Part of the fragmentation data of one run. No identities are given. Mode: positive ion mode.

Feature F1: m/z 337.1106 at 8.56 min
335.189 ... 12
335.221 ... 4
337.111 ... 100

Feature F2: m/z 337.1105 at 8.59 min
335.189 ... 21
337.110 ... 100

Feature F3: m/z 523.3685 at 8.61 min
350.385 ... 6
368.400 ... 4
465.252 ... 2
503.345 ... 3
520.279 ... 3
520.341 ... 3
520.383 ... 2
520.498 ... 5
521.356 ... 33
521.491 ... 2
523.368 ... 100

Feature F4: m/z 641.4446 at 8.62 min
305.161 ... 3
337.112 ... 3
571.406 ... 8
572.403 ... 3
573.409 ... 3
593.389 ... 3
597.425 ... 3
638.460 ... 6
638.540 ... 4
639.388 ... 3
639.456 ... 5
639.520 ... 3
639.571 ... 3
641.445 ... 100

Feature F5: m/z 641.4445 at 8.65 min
317.180 ... 4
337.112 ... 4
355.263 ... 5
449.287 ... 4
571.367 ... 4
571.410 ... 7
572.410 ... 6
638.442 ... 8
638.529 ... 4
639.403 ... 10
639.444 ... 7
639.530 ... 8
641.446 ... 100

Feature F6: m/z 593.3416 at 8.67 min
463.197 ... 3
481.209 ... 4
537.275 ... 15
538.283 ... 5
590.417 ... 7
590.523 ... 3
590.578 ... 3
591.237 ... 3
591.332 ... 14
591.397 ... 100
593.340 ... 49

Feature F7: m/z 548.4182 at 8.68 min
337.111 ... 48
376.400 ... 100
377.205 ... 15
377.406 ... 33
394.414 ... 32
449.254 ... 26
451.275 ... 28
474.386 ... 17
477.255 ... 36
495.261 ... 22
545.351 ... 38
545.388 ... 37
546.393 ... 30

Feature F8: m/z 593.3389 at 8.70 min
463.202 ... 4
481.209 ... 6
537.274 ... 15
538.282 ... 5
590.409 ... 4
590.529 ... 3
591.397 ... 100
591.504 ... 2
593.339 ... 69

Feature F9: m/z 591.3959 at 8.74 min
317.184 ... 2
537.277 ... 3
588.376 ... 2
588.443 ... 3
588.514 ... 29
589.367 ... 5
589.418 ... 13
589.522 ... 11
591.398 ... 100

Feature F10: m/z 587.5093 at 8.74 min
145.105 ... 3
149.062 ... 12
305.245 ... 4
333.174 ... 4
584.426 ... 4
585.404 ... 5
587.511 ... 100

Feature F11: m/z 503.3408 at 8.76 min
322.872 ... 5
365.131 ... 3
463.326 ... 4
500.406 ... 3
501.332 ... 7
501.369 ... 6
503.341 ... 100

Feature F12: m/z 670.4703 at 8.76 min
149.064 ... 9
399.237 ... 3
505.338 ... 4
667.429 ... 5
667.519 ... 6
668.363 ... 3
668.466 ... 3
670.465 ... 100

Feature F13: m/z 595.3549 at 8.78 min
465.221 ... 4
466.214 ... 3
483.231 ... 1
537.268 ... 1
539.291 ... 17
540.299 ... 3
591.391 ... 3
592.325 ... 2
592.398 ... 18
592.504 ... 1
593.342 ... 4
593.408 ... 7
593.528 ... 3
595.356 ... 100

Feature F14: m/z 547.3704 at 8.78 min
337.106 ... 2
411.369 ... 1
477.258 ... 3
487.405 ... 1
544.431 ... 2
545.379 ... 6
545.507 ... 1
547.369 ... 100

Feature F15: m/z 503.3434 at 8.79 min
322.874 ... 4
435.323 ... 2
463.324 ... 3
500.399 ... 4
501.321 ... 2
501.371 ... 4
503.342 ... 100

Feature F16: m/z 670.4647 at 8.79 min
149.061 ... 2
283.274 ... 2
371.241 ... 2
407.211 ... 10
526.517 ... 2
617.310 ... 4
667.396 ... 3
667.448 ... 3
667.512 ... 4
668.408 ... 5
668.472 ... 2
670.469 ... 100

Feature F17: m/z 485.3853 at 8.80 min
158.968 ... 4
444.307 ... 5
469.376 ... 6
483.358 ... 5
483.386 ... 6
485.389 ... 100

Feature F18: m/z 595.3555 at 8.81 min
465.212 ... 3
466.211 ... 1
483.227 ... 2
521.280 ... 1
537.275 ... 7
538.279 ... 2
539.292 ... 14
540.292 ... 4
591.389 ... 1
592.400 ... 13
593.340 ... 24
593.407 ... 5
593.513 ... 2
595.355 ... 100

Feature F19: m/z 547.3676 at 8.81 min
249.153 ... 1
337.110 ... 4
449.263 ... 3
477.252 ... 3
503.356 ... 1
544.433 ... 2
544.521 ... 2
545.384 ... 5
545.530 ... 2
547.370 ... 100

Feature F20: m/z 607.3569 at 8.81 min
449.334 ... 10
450.330 ... 4
475.323 ... 5
493.212 ... 4
497.208 ... 6
551.291 ... 18
552.302 ... 5
553.272 ... 15
554.272 ... 5
604.430 ... 12
604.541 ... 4
605.333 ... 21
605.417 ... 38
607.355 ... 100

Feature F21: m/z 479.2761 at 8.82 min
223.131 ... 4
476.333 ... 8
477.352 ... 12
477.399 ... 6
477.429 ... 5
479.276 ... 100

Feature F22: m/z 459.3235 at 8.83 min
345.160 ... 2
401.228 ... 3
429.280 ... 2
457.314 ... 10
459.328 ... 100

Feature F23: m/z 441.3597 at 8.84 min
389.168 ... 3
425.348 ... 6
438.348 ... 14
439.365 ... 7
441.362 ... 100

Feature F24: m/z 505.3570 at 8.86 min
461.333 ... 5
503.342 ... 100
505.357 ... 89

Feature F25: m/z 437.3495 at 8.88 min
95.086 ... 6
135.121 ... 6
149.062 ... 6
149.099 ... 7
184.890 ... 7
189.168 ... 7
235.170 ... 6
287.238 ... 5
435.278 ... 6
435.331 ... 10
437.347 ... 100

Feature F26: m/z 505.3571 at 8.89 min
461.337 ... 3
503.342 ... 94
505.357 ... 100

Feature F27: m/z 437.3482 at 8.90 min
121.102 ... 3
135.119 ... 6
149.099 ... 7
151.127 ... 3
175.150 ... 4
189.171 ... 3
233.192 ... 5
287.242 ... 6
423.366 ... 3
435.274 ... 5
437.351 ... 100

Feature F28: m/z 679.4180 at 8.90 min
337.110 ... 9
338.115 ... 2
365.143 ... 25
366.148 ... 3
537.496 ... 13
538.509 ... 2
549.272 ... 2
623.353 ... 7
624.354 ... 2
676.487 ... 3
677.399 ... 5
677.459 ... 6
677.603 ... 2
679.414 ... 100

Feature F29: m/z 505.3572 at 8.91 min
249.114 ... 1
461.336 ... 4
503.342 ... 52
505.358 ... 100

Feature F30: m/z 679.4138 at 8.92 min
255.210 ... 5
264.279 ... 5
292.267 ... 5
337.107 ... 24
338.112 ... 5
365.144 ... 35
366.144 ... 9
536.511 ... 8
537.499 ... 22
538.498 ... 10
623.343 ... 6
677.390 ... 6
677.474 ... 11
679.414 ... 100

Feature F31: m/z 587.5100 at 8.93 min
149.062 ... 7
299.145 ... 45
300.144 ... 6
305.250 ... 3
387.256 ... 3
585.419 ... 5
587.509 ... 100

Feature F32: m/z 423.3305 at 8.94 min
109.101 ... 4
180.992 ... 4
222.914 ... 5
240.920 ... 16
420.350 ... 4
421.234 ... 5
421.355 ... 4
423.331 ... 100

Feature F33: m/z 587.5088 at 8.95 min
107.087 ... 2
149.065 ... 5
257.031 ... 4
280.268 ... 2
299.144 ... 59
300.150 ... 11
301.157 ... 3
305.248 ... 2
322.872 ... 2
584.436 ... 3
584.484 ... 2
585.394 ... 2
585.444 ... 3
587.511 ... 100

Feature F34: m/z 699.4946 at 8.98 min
184.075 ... 11
226.959 ... 2
401.239 ... 5
558.494 ... 3
678.598 ... 4
679.520 ... 2
696.486 ... 4
696.608 ... 3
697.385 ... 2
697.462 ... 6
699.487 ... 100

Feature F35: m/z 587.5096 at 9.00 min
249.112 ... 1
299.145 ... 4
300.146 ... 1
305.137 ... 1
305.248 ... 3
306.254 ... 1
333.170 ... 2
449.334 ... 1
584.389 ... 1
584.474 ... 1
585.376 ... 1
585.422 ... 2
585.456 ... 2
587.509 ... 100

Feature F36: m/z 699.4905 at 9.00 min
164.011 ... 3
184.077 ... 9
186.127 ... 3
389.244 ... 2
401.236 ... 3
558.496 ... 2
678.585 ... 4
679.590 ... 3
696.479 ... 8
696.603 ... 3
697.468 ... 6
697.545 ... 3
697.612 ... 2
699.489 ... 100

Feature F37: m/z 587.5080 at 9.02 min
95.088 ... 1
249.114 ... 1
299.147 ... 1
301.163 ... 2
305.249 ... 4
306.261 ... 1
331.157 ... 1
333.175 ... 3
449.332 ... 1
585.338 ... 1
585.385 ... 3
585.435 ... 2
585.481 ... 1
587.510 ... 100

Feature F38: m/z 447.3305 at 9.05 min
179.073 ... 4
259.038 ... 2
315.101 ... 2
389.179 ... 6
444.348 ... 3
445.241 ... 5
445.326 ... 2
447.331 ... 100

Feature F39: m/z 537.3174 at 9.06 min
264.273 ... 9
282.283 ... 3
534.393 ... 5
535.405 ... 17
537.320 ... 100

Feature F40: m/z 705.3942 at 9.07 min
184.076 ... 57
226.955 ... 5
361.166 ... 15
365.144 ... 4
375.182 ... 3
447.208 ... 7
476.246 ... 9
477.250 ... 6
649.328 ... 6
702.525 ... 5
703.476 ... 5
703.534 ... 5
703.590 ... 5
705.392 ... 100

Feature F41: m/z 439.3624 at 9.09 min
121.103 ... 5
217.199 ... 6
233.156 ... 6
233.193 ... 5
275.278 ... 5
287.248 ... 5
301.219 ... 7
437.242 ... 5
437.400 ... 7
439.362 ... 100

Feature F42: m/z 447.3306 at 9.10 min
179.067 ... 3
315.102 ... 2
333.118 ... 3
389.176 ... 4
444.343 ... 2
445.238 ... 5
445.312 ... 2
447.330 ... 100

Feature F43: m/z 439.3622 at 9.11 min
119.086 ... 5
121.105 ... 4
137.135 ... 4
149.098 ... 8
149.135 ... 4
233.157 ... 7
287.248 ... 5
436.404 ... 4
437.402 ... 4
439.364 ... 100

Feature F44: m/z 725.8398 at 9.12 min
175.138 ... 4
447.295 ... 4
519.265 ... 4
542.498 ... 4
544.514 ... 5
599.438 ... 19
600.440 ... 7
621.332 ... 6
622.340 ... 4
667.336 ... 8
722.498 ... 5
723.400 ... 73
723.516 ... 17
725.845 ... 100

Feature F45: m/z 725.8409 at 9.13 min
117.092 ... 6
544.508 ... 5
593.339 ... 5
599.435 ... 22
600.437 ... 5
621.334 ... 7
622.335 ... 5
667.343 ... 13
668.340 ... 6
722.395 ... 4
722.484 ... 4
723.403 ... 92
723.509 ... 13
725.845 ... 100

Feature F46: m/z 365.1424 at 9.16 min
90.978 ... 19
105.036 ... 7
158.964 ... 8
243.101 ... 7
349.203 ... 4
365.141 ... 100

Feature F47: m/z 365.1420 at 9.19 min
90.977 ... 12
105.036 ... 6
158.966 ... 10
226.956 ... 6
243.105 ... 6
363.385 ... 5
365.142 ... 100

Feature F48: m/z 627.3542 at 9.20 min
153.057 ... 6
365.124 ... 6
383.134 ... 6
403.098 ... 9
403.209 ... 11
459.163 ... 31
460.165 ... 6
515.228 ... 100
516.232 ... 31
517.231 ... 9
571.290 ... 91
572.293 ... 30
624.039 ... 10
627.356 ... 58

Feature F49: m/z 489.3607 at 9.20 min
90.979 ... 3
233.119 ... 100
234.123 ... 14
235.133 ... 10
240.922 ... 3
447.325 ... 2
487.309 ... 3
487.367 ... 13
489.359 ... 39

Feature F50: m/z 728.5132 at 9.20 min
337.108 ... 9
401.232 ... 2
544.523 ... 2
563.389 ... 2
599.434 ... 5
725.407 ... 10
725.507 ... 66
725.843 ... 77
726.061 ... 3
726.176 ... 62
726.423 ... 4
726.513 ... 34
726.851 ... 10
728.509 ... 100

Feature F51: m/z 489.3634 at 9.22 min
90.975 ... 3
233.118 ... 100
234.124 ... 13
235.133 ... 9
240.923 ... 6
487.367 ... 16
489.364 ... 32

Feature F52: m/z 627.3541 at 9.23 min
125.062 ... 6
365.118 ... 8
383.133 ... 6
403.102 ... 8
403.212 ... 7
421.183 ... 6
459.163 ... 33
459.278 ... 8
460.166 ... 11
515.227 ... 100
516.231 ... 40
571.291 ... 88
572.293 ... 41
627.354 ... 54

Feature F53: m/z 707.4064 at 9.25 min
184.076 ... 24
365.144 ... 3
505.289 ... 2
521.212 ... 2
563.514 ... 5
564.516 ... 2
577.269 ... 4
595.285 ... 2
651.346 ... 12
652.351 ... 4
653.357 ... 3
704.552 ... 3
705.536 ... 2
707.409 ... 100

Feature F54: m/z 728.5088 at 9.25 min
337.110 ... 58
338.113 ... 9
544.517 ... 3
668.506 ... 3
725.406 ... 6
725.510 ... 86
725.843 ... 100
726.002 ... 2
726.097 ... 3
726.178 ... 65
726.427 ... 3
726.511 ... 44
726.848 ... 15
728.509 ... 90

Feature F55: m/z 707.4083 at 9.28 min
184.076 ... 30
365.138 ... 3
505.280 ... 2
563.511 ... 4
577.271 ... 5
579.282 ... 5
595.282 ... 2
651.342 ... 14
652.349 ... 5
653.359 ... 11
654.363 ... 3
704.542 ... 5
705.540 ... 3
707.407 ... 100

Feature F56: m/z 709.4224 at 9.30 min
184.076 ... 6
365.141 ... 2
577.268 ... 2
579.285 ... 4
580.295 ... 2
607.356 ... 1
651.342 ... 7
652.344 ... 3
653.359 ... 10
654.365 ... 3
706.489 ... 3
707.407 ... 47
707.511 ... 2
709.423 ... 100

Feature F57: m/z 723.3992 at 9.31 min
184.078 ... 1
521.284 ... 2
525.364 ... 1
537.205 ... 1
555.211 ... 1
593.262 ... 2
611.278 ... 9
612.277 ... 2
667.340 ... 18
668.343 ... 8
669.347 ... 2
720.516 ... 2
721.422 ... 13
723.403 ... 100

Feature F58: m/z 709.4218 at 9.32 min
184.077 ... 12
365.140 ... 4
577.268 ... 2
579.287 ... 5
595.278 ... 3
651.341 ... 6
652.351 ... 3
653.359 ... 11
654.363 ... 3
706.492 ... 2
707.408 ... 49
707.480 ... 4
707.591 ... 3
709.423 ... 100

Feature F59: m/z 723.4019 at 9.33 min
157.105 ... 2
186.126 ... 2
465.216 ... 2
496.837 ... 2
521.289 ... 2
593.265 ... 2
611.280 ... 7
667.339 ... 20
668.348 ... 6
669.348 ... 2
720.420 ... 2
721.424 ... 11
721.506 ... 3
723.403 ... 100

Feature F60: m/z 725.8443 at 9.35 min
164.011 ... 3
264.274 ... 3
438.298 ... 5
467.320 ... 3
496.338 ... 3
544.521 ... 2
611.278 ... 6
667.343 ... 19
668.341 ... 8
679.474 ... 2
723.320 ... 3
723.402 ... 87
723.511 ... 4
725.843 ... 100

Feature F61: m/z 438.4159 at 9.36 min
436.402 ... 4
438.416 ... 100

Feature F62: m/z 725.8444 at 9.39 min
117.092 ... 2
380.255 ... 2
438.292 ... 2
447.300 ... 2
467.314 ... 3
555.214 ... 2
593.265 ... 2
611.273 ... 3
667.340 ... 13
668.340 ... 5
668.518 ... 2
723.402 ... 61
723.528 ... 4
725.843 ... 100

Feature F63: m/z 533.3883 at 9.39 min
279.164 ... 1
514.417 ... 1
531.383 ... 8
531.491 ... 1
533.389 ... 100

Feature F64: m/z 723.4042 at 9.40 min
164.012 ... 6
380.256 ... 6
438.294 ... 8
447.291 ... 6
467.327 ... 8
496.336 ... 8
525.361 ... 8
563.513 ... 6
667.338 ... 19
679.467 ... 7
720.520 ... 7
721.433 ... 9
721.486 ... 9
723.403 ... 100

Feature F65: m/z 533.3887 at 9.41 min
219.192 ... 1
279.161 ... 1
514.411 ... 1
530.395 ... 1
531.389 ... 10
533.389 ... 100

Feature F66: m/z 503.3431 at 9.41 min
252.880 ... 4
347.261 ... 13
365.136 ... 4
500.453 ... 4
501.361 ... 9
503.340 ... 100

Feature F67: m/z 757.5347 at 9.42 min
117.092 ... 1
184.079 ... 2
331.209 ... 1
445.238 ... 1
447.302 ... 1
457.322 ... 2
563.391 ... 1
737.510 ... 1
754.498 ... 2
754.554 ... 1
755.036 ... 1
755.570 ... 4
757.531 ... 100

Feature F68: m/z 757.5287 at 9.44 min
157.105 ... 1
233.177 ... 1
445.238 ... 1
447.306 ... 2
457.316 ... 2
505.351 ... 1
621.427 ... 1
679.458 ... 1
754.488 ... 1
754.559 ... 1
755.445 ... 1
755.507 ... 1
755.583 ... 4
757.531 ... 100

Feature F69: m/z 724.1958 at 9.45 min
164.014 ... 29
380.251 ... 53
389.253 ... 34
409.273 ... 40
438.289 ... 35
467.318 ... 26
467.828 ... 28
525.363 ... 33
563.509 ... 46
679.460 ... 28
720.491 ... 27
721.489 ... 65
721.547 ... 29
722.518 ... 100

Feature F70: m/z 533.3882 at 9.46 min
158.971 ... 1
249.104 ... 1
262.257 ... 1
275.130 ... 1
279.158 ... 1
401.313 ... 1
531.393 ... 5
533.389 ... 100

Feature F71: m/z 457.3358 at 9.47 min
201.093 ... 83
202.095 ... 11
219.102 ... 4
282.285 ... 4
436.389 ... 6
457.338 ... 100

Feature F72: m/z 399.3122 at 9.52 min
382.411 ... 6
399.315 ... 100

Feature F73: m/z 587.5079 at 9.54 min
283.267 ... 1
305.252 ... 3
306.250 ... 1
307.313 ... 1
317.180 ... 1
377.306 ... 1
584.458 ... 2
585.424 ... 4
585.495 ... 1
587.509 ... 100

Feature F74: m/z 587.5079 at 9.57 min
226.958 ... 1
303.157 ... 1
305.250 ... 4
317.178 ... 1
431.315 ... 1
584.425 ... 2
585.422 ... 6
587.509 ... 100

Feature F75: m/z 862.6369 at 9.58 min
252.273 ... 7
256.267 ... 3
264.273 ... 100
265.277 ... 20
282.285 ... 15
283.290 ... 4
490.502 ... 6
502.503 ... 14
503.511 ... 6
520.517 ... 74
521.520 ... 28
522.521 ... 5
844.625 ... 12
845.629 ... 5

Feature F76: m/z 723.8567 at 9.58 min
120.968 ... 24
164.011 ... 39
380.255 ... 29
409.274 ... 26
438.299 ... 45
447.302 ... 23
467.815 ... 31
505.353 ... 23
563.506 ... 28
679.471 ... 32
720.522 ... 100
721.456 ... 28
721.536 ... 59
721.605 ... 35

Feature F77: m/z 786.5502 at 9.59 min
117.093 ... 2
175.136 ... 1
184.076 ... 1
233.181 ... 1
337.111 ... 3
365.142 ... 3
471.317 ... 3
472.322 ... 1
783.545 ... 3
783.619 ... 4
784.026 ... 1
784.563 ... 2
784.614 ... 3
786.551 ... 100

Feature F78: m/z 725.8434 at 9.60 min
164.011 ... 2
389.254 ... 1
409.281 ... 1
438.293 ... 2
467.318 ... 3
496.335 ... 2
496.841 ... 1
505.345 ... 2
563.514 ... 2
585.487 ... 2
589.530 ... 1
679.471 ... 2
722.517 ... 2
725.844 ... 100

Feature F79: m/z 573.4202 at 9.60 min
315.161 ... 5
317.177 ... 100
318.181 ... 14
319.188 ... 3
571.413 ... 5
571.463 ... 5
573.422 ... 34

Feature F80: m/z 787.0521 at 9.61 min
184.078 ... 2
337.111 ... 2
365.143 ... 1
366.145 ... 1
447.293 ... 1
471.312 ... 2
472.320 ... 2
563.382 ... 1
621.429 ... 1
783.595 ... 2
784.564 ... 2
784.616 ... 2
785.543 ... 4
787.053 ... 100

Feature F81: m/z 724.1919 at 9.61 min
164.008 ... 15
351.734 ... 15
380.256 ... 18
389.256 ... 24
409.272 ... 21
438.294 ... 21
447.298 ... 19
467.321 ... 25
585.498 ... 27
720.521 ... 100
720.604 ... 18
721.519 ... 56
721.592 ... 13
722.525 ... 31

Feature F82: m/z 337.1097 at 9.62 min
335.188 ... 11
337.109 ... 100

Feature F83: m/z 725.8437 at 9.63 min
117.092 ... 1
120.967 ... 1
164.012 ... 2
380.252 ... 2
389.258 ... 1
409.276 ... 2
438.289 ... 2
447.298 ... 1
467.320 ... 3
496.338 ... 2
563.507 ... 1
589.528 ... 1
723.494 ... 1
725.842 ... 100

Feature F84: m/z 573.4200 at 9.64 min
315.161 ... 5
317.177 ... 100
318.181 ... 20
319.189 ... 3
571.408 ... 6
573.422 ... 31

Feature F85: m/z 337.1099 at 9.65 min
335.189 ... 20
337.110 ... 100

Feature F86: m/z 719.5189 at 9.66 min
157.105 ... 4
282.283 ... 3
380.253 ... 5
409.276 ... 5
438.294 ... 4
467.314 ... 6
496.335 ... 4
536.510 ... 8
575.525 ... 5
716.497 ... 4
716.537 ... 6
717.503 ... 10
717.560 ... 6
719.516 ... 100

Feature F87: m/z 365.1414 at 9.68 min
90.977 ... 28
105.035 ... 4
158.965 ... 14
226.955 ... 9
243.103 ... 4
365.141 ... 100

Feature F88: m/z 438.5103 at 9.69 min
242.291 ... 3
436.289 ... 7
436.332 ... 4
436.376 ... 5
438.510 ... 100

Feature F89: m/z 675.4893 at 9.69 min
184.077 ... 3
226.959 ... 1
317.180 ... 3
337.108 ... 6
365.142 ... 11
417.228 ... 2
424.364 ... 2
672.463 ... 3
672.530 ... 3
673.475 ... 32
675.489 ... 100

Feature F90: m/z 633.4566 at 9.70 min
158.944 ... 3
158.967 ... 14
211.097 ... 14
226.955 ... 26
319.192 ... 3
375.230 ... 3
630.446 ... 8
631.459 ... 100
631.549 ... 4
633.455 ... 72

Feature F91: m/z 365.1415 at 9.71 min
90.978 ... 27
158.967 ... 22
226.955 ... 12
243.104 ... 9
363.221 ... 6
365.142 ... 100

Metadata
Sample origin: Homo sapiens
Mass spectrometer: impact
Preparation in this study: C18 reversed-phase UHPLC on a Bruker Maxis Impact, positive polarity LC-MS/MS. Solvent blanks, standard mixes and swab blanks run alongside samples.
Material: Stool
Method: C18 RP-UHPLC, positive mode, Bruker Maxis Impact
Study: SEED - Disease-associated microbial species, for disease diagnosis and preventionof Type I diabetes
